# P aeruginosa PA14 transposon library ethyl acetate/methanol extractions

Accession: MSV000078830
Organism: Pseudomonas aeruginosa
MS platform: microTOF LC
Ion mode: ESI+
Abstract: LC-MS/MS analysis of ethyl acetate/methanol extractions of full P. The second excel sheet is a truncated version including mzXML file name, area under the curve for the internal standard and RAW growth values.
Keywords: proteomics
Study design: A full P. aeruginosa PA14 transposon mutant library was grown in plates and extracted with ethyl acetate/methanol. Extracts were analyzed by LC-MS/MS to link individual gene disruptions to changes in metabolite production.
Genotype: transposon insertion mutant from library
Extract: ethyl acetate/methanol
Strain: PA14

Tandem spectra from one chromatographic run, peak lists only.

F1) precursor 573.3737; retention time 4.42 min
Product m/z|int
159.0690|20
184.0791|20
268.1725|20
284.1932|25
286.1781|999
287.1807|104
288.1953|371
289.1999|80

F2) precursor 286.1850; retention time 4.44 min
Product m/z|int
158.0603|251
159.0679|999
160.0733|133
162.0555|301
172.0754|287
175.0638|149
183.0678|309
184.0762|770
185.0807|217
186.0836|272
198.0914|775
199.0967|145
212.1069|150
240.1378|154

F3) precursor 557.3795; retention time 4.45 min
Product m/z|int
159.0657|45
160.0722|36
162.0573|29
270.1851|775
271.1896|140
272.2003|815
273.1995|40
284.2048|28
286.1791|999
287.1831|200
288.1941|392
289.1948|63
298.2202|35
300.1790|28

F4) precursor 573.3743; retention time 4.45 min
Product m/z|int
159.0634|25
199.1032|22
240.1371|22
286.1796|999
287.1818|176
288.1940|320
289.1936|80

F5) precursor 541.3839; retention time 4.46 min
Product m/z|int
172.0792|31
200.1099|26
216.7535|28
226.1483|32
253.0988|27
256.8954|27
258.1637|40
270.1858|999
271.1899|149
272.2013|794
273.2051|69
286.1769|179
287.1717|40
433.4722|30

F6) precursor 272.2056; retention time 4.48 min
Product m/z|int
158.0584|11
159.0689|360
160.0724|75
168.0819|39
172.0759|225
173.0813|51
175.0636|25
184.0767|333
185.0818|220
186.0892|88
187.0963|11
198.0914|19
270.1860|407
272.2016|999

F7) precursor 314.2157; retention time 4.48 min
Product m/z|int
146.0625|210
158.0627|286
159.0663|999
162.0586|206
172.0759|514
174.0500|268
175.0631|481
176.0697|210
183.0666|246
184.0760|525
185.0843|348
198.0891|210
256.2729|224
296.1977|221

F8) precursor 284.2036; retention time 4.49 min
Product m/z|int
158.0623|254
159.0679|930
162.0558|371
172.0748|530
174.0522|211
175.0624|356
183.0690|308
184.0746|667
185.0833|233
186.0570|518
198.0913|888
202.0854|196
212.1100|194
284.2008|999

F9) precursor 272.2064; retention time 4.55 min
Product m/z|int
130.0666|12
158.0597|12
159.0693|343
160.0728|60
168.0805|28
172.0768|201
173.0809|40
184.0767|218
185.0826|123
186.0892|59
198.0912|17
270.1868|250
272.2039|999

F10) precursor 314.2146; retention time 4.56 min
Product m/z|int
158.0594|152
159.0678|383
160.0763|118
162.0584|118
172.0764|256
175.0625|142
176.0716|102
184.0750|436
185.0815|343
186.0889|239
198.0904|171
202.0869|127
296.1957|139
314.2110|999

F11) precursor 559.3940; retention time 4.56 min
Product m/z|int
270.1857|480
271.1896|156
272.2010|961
273.2055|259
288.1971|999
289.1992|216
298.2220|29

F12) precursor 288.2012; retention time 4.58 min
Product m/z|int
158.0597|37
159.0692|340
160.0708|47
162.0552|119
172.0758|86
173.0797|20
175.0621|53
186.0915|144
187.0938|16
200.1063|15
214.1227|18
270.1840|29
286.1812|17
288.1974|999

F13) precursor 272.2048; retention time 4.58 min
Product m/z|int
130.0650|16
146.0607|17
159.0679|404
160.0716|41
168.0798|44
172.0741|218
173.0787|48
175.0622|50
184.0755|189
185.0814|142
186.0881|32
188.0661|18
270.1848|327
272.2013|999

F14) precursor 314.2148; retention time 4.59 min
Product m/z|int
158.0584|100
159.0676|515
160.0727|188
162.0535|169
172.0733|344
175.0618|146
176.0680|114
183.0699|97
184.0739|294
185.0801|134
188.0701|136
198.0952|122
312.1962|80
314.2115|999

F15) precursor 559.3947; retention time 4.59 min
Product m/z|int
98.9733|28
172.0709|32
176.9971|25
270.1825|482
271.1904|107
272.1999|624
273.2037|112
274.1940|39
288.1958|999
289.1954|148
298.2024|47
299.2255|39
323.6827|26
379.1047|28

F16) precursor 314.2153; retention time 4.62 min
Product m/z|int
158.0602|119
159.0684|501
160.0746|146
162.0540|136
172.0755|264
175.0628|93
184.0753|160
186.0916|105
188.0735|106
198.0900|97
212.1052|77
216.1035|96
296.2014|129
314.2125|999

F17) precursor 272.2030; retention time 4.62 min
Product m/z|int
145.0480|21
146.0591|21
159.0680|344
160.0724|43
168.0808|46
172.0751|193
173.0770|29
175.0644|185
184.0767|187
185.0814|124
186.0841|32
188.0677|68
270.1846|389
272.2004|999

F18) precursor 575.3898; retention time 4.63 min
Product m/z|int
172.0712|86
245.0318|83
260.1652|91
265.0301|100
272.1964|103
286.1941|280
287.1770|103
288.1950|999
289.1972|502
298.2152|88
314.2140|571
315.2147|274
319.2031|94
387.1364|88

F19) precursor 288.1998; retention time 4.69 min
Product m/z|int
146.0610|45
147.0670|69
158.0609|13
159.0682|76
162.0552|25
172.0755|17
175.0634|318
176.0674|47
186.0632|42
188.0710|91
189.0759|22
198.0945|14
286.1859|92
288.1970|999

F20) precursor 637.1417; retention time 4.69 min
Product m/z|int
175.0652|172
260.1631|999
261.1661|150
276.9326|280
277.9475|111
289.0070|143
294.9426|629
295.9438|116
333.9853|155
377.9724|116
459.1045|186
460.1093|121
536.0868|692
537.0974|271

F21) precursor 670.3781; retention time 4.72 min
Product m/z|int
153.1256|346
158.9938|333
159.0661|281
185.0110|483
189.0761|411
211.1306|953
315.1052|927
317.1227|333
333.1231|327
381.2627|999
411.9821|287
503.2437|875
527.3162|509
537.2180|405

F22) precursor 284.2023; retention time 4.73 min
Product m/z|int
146.0642|141
147.0675|102
159.0683|258
168.0829|88
172.0762|206
174.0562|256
175.0621|999
184.0769|336
185.0820|198
186.0556|846
188.0695|272
189.0776|107
198.0898|164
284.1996|648

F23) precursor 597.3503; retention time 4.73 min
Product m/z|int
204.0154|73
271.1355|86
286.1848|240
287.1183|82
288.1953|168
296.2050|86
298.2185|999
300.1966|71
302.2137|101
312.1993|367
314.2055|319
317.1284|104
409.1979|80
561.2863|73

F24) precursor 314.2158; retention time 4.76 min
Product m/z|int
158.0586|141
159.0677|556
160.0749|119
162.0544|91
172.0747|217
173.0805|69
175.0627|95
176.0688|60
184.0756|186
185.0815|79
188.0695|112
198.0907|80
296.2017|67
314.2116|999

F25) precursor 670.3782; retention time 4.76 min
Product m/z|int
147.0662|164
171.0639|146
171.1342|193
203.0268|220
211.1286|161
245.0318|146
315.1078|530
331.1392|199
357.1790|188
381.2603|999
409.1767|199
503.2439|349
519.2064|146
537.2309|167

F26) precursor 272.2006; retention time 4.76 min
Product m/z|int
132.0718|33
146.0612|44
159.0694|373
160.0706|69
172.0731|248
173.0822|111
175.0600|251
184.0773|346
185.0826|170
186.0717|40
187.0548|70
188.0701|56
270.1840|544
272.2011|999

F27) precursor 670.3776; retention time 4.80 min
Product m/z|int
85.0311|233
153.1289|229
159.0064|225
211.1288|167
239.0919|200
245.0278|243
315.1047|552
329.1255|160
357.1913|229
373.1591|160
381.2617|999
503.2534|447
527.3144|283
537.2192|378

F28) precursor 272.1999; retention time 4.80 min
Product m/z|int
147.0645|48
159.0680|471
160.0724|86
161.0734|31
172.0763|113
173.0800|60
175.0611|195
184.0752|225
185.0834|174
186.0607|65
187.0611|33
188.0702|71
270.1830|296
272.1984|999

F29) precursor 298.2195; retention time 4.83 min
Product m/z|int
146.0571|59
159.0689|541
160.0717|142
172.0755|314
173.0799|96
175.0616|124
183.0704|105
184.0752|212
185.0849|90
198.0902|98
210.0900|181
211.0996|78
296.2016|424
298.2161|999

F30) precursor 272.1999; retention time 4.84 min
Product m/z|int
147.0741|37
159.0693|336
162.0603|62
172.0749|153
173.0846|43
175.0649|150
176.0697|52
184.0756|258
185.0838|155
188.0733|94
198.0911|50
202.0900|33
270.1864|315
272.2000|999

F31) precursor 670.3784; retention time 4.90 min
Product m/z|int
85.0299|247
171.0676|298
185.0109|288
203.0242|366
211.1325|435
221.0328|290
263.0449|345
287.1192|390
305.1279|298
315.1025|991
381.2626|999
503.2463|509
527.3176|626
537.2249|411

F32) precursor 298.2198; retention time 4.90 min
Product m/z|int
158.0596|49
159.0679|320
160.0721|48
168.0782|34
172.0769|164
173.0783|40
175.0624|69
184.0768|150
185.0829|101
186.0942|40
210.0870|43
211.0952|32
296.2019|125
298.2159|999

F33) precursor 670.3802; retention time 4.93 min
Product m/z|int
129.0534|223
203.0242|247
211.1310|319
245.0343|643
263.0422|284
305.1239|298
315.1060|999
373.1510|276
381.2609|933
391.1648|393
409.1650|239
503.2417|473
527.3157|287
537.2225|306

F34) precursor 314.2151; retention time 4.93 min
Product m/z|int
146.0583|67
159.0688|216
160.0698|75
172.0741|221
175.0642|244
184.0761|88
185.0796|69
186.0828|68
188.0675|159
189.0760|43
198.0937|86
245.1042|73
312.2285|235
314.2126|999

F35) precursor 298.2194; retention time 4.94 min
Product m/z|int
159.0688|326
160.0708|46
168.0804|41
169.0847|28
172.0760|166
173.0839|29
183.0697|47
184.0750|229
185.0807|121
186.0875|73
198.0849|46
210.0909|52
296.2031|104
298.2162|999

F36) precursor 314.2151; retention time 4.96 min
Product m/z|int
146.0612|174
159.0673|500
160.0742|60
162.0573|93
172.0777|140
174.0544|158
175.0639|295
184.0765|172
186.0779|52
188.0705|203
198.0921|139
227.0981|76
312.2336|210
314.2117|999

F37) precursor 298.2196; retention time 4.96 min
Product m/z|int
159.0680|351
168.0786|22
172.0752|151
173.0823|31
175.0630|18
184.0761|241
185.0822|145
186.0926|71
198.0927|37
199.1010|21
210.0891|22
211.0982|21
296.2025|73
298.2176|999

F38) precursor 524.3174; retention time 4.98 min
Product m/z|int
173.0090|191
177.0058|221
203.0211|299
211.1313|801
245.0320|311
258.0108|227
263.1242|311
300.2365|209
305.1269|473
338.9037|203
357.1848|867
381.2659|999
404.4869|197
433.2478|239

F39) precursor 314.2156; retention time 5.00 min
Product m/z|int
159.0685|349
160.0734|73
162.0545|136
172.0734|165
174.0555|75
175.0622|241
183.0651|70
184.0764|174
185.0836|82
186.0880|112
188.0701|145
198.0915|153
312.2310|147
314.2129|999

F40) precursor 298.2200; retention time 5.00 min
Product m/z|int
146.0632|13
159.0672|311
160.0713|36
168.0793|39
172.0771|142
173.0814|27
175.0620|19
184.0760|199
185.0814|134
186.0896|78
198.0909|26
199.0995|13
296.2025|20
298.2180|999

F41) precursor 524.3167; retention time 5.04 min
Product m/z|int
85.0303|144
169.0498|150
185.0150|242
191.0215|172
211.1334|656
245.0443|205
245.1057|147
288.1132|162
290.1508|227
305.1272|227
317.1199|331
357.1903|999
381.2636|616
409.1866|190

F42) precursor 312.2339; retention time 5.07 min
Product m/z|int
147.0655|422
159.0656|577
172.0757|528
174.0514|289
175.0624|999
184.0697|330
188.0708|623
209.0824|211
227.0919|234
228.1022|256
245.1033|691
263.1187|642
310.2180|583
312.2298|752

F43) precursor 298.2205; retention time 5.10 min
Product m/z|int
158.0610|11
159.0681|295
160.0701|37
168.0798|36
172.0753|178
173.0809|30
175.0622|8
184.0755|322
185.0816|193
186.0910|77
187.0857|13
198.0928|31
199.0983|14
298.2177|999

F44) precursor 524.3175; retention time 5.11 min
Product m/z|int
171.1354|177
203.0221|225
209.0895|187
211.1306|915
245.0345|207
245.0993|289
263.0457|429
287.1118|201
305.1219|323
313.1314|215
357.1877|999
381.2566|821
410.1728|170
415.2392|197

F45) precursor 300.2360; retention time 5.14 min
Product m/z|int
159.0689|248
160.0719|33
168.0797|12
172.0761|154
173.0815|33
184.0767|163
185.0818|81
186.0905|51
198.0903|17
298.2178|500
300.2336|999

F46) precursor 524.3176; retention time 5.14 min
Product m/z|int
171.1406|149
203.0209|210
211.1295|605
227.0976|275
245.1101|212
263.0466|177
263.1151|227
264.1182|168
287.1174|264
305.1247|446
357.1869|866
381.2610|999
409.1773|243
433.2415|188

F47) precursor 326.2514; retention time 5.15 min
Product m/z|int
159.0676|248
160.0755|130
167.0749|36
172.0753|487
173.0824|97
184.0742|299
185.0833|94
186.0883|76
198.0910|299
199.0995|66
200.1040|45
224.1098|36
324.2342|689
326.2499|999

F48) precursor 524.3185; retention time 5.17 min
Product m/z|int
71.0499|393
85.0295|226
169.0511|218
170.9943|229
187.0578|194
203.0221|205
211.1303|999
245.1026|250
263.0462|183
287.1172|253
357.1902|767
381.2593|983
409.1758|183
415.2336|285

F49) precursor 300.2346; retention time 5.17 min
Product m/z|int
146.0630|48
159.0688|201
160.0754|30
172.0754|169
174.0809|36
175.0589|25
184.0772|197
185.0798|113
186.0862|64
198.0899|30
222.1169|24
227.1033|34
298.2171|538
300.2318|999

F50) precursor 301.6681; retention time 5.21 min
Product m/z|int
153.0230|131
156.0577|147
159.0671|999
160.0717|190
172.0734|594
174.0500|226
175.0621|277
176.0740|242
191.0629|119
199.0590|139
253.1803|115
263.1201|131
298.2184|198
299.2180|273

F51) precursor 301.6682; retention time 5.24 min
Product m/z|int
101.9890|397
102.9504|371
109.0991|487
147.0665|397
159.0617|820
172.0776|833
173.0847|371
175.0706|692
176.0660|628
185.0736|615
220.0701|384
227.0894|615
285.1133|435
299.2309|999

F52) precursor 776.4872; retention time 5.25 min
Product m/z|int
171.1300|196
263.0443|187
263.1165|204
269.1048|176
287.1165|231
317.1313|173
366.2151|176
409.1700|178
415.2330|268
451.2913|261
543.2791|529
544.2947|187
561.2952|999
562.2963|390

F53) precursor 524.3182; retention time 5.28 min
Product m/z|int
177.0062|151
185.0141|238
191.0231|145
203.0232|175
211.1315|741
245.1065|311
263.0423|280
263.1165|249
305.1300|304
357.1870|810
381.2583|999
397.2328|195
409.1766|314
415.2360|166

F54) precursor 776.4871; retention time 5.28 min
Product m/z|int
153.1243|251
245.0347|302
263.0491|243
287.1149|182
305.1304|238
317.1242|256
378.2505|192
409.1735|343
415.2437|208
433.2486|199
543.2889|979
544.2866|164
561.2947|999
562.2947|374

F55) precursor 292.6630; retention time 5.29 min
Product m/z|int
175.0443|116
177.0687|103
185.0228|134
189.0425|124
203.0290|134
209.0875|160
221.1056|283
227.0965|641
231.0471|134
245.1059|999
246.1085|108
263.1221|355
281.1257|183
290.2099|134

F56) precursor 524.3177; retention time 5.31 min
Product m/z|int
90.0170|126
158.9938|174
201.0040|136
203.0170|294
211.1280|528
245.0260|215
263.1101|168
305.1236|145
317.1199|142
357.1852|658
358.1995|149
381.2625|999
415.2282|168
416.2627|130

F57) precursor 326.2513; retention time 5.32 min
Product m/z|int
159.0649|197
160.0760|75
172.0741|424
173.0845|101
183.0621|36
184.0766|147
185.0820|70
198.0900|172
199.0964|63
212.1059|45
214.1207|41
225.1099|39
324.2343|458
326.2481|999

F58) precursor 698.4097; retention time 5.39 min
Product m/z|int
129.0584|601
203.0233|385
211.1341|483
245.0351|406
287.1199|313
315.1053|842
317.1275|262
391.0965|262
409.1713|326
409.2902|999
437.2057|267
503.2427|533
537.2227|470
555.3520|520

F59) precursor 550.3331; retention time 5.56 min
Product m/z|int
85.0286|182
169.0514|179
185.0033|195
187.0615|179
203.0174|198
211.1258|863
221.1086|168
263.0367|217
295.1223|201
317.1223|269
323.1414|182
357.1904|999
407.2712|508
409.1725|250

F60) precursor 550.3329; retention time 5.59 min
Product m/z|int
147.0042|176
211.1315|791
227.0936|201
237.1512|165
245.0250|374
253.1116|262
263.0413|464
281.1229|201
289.1448|187
317.1291|198
357.1896|701
391.1665|187
407.2775|999
460.2702|169
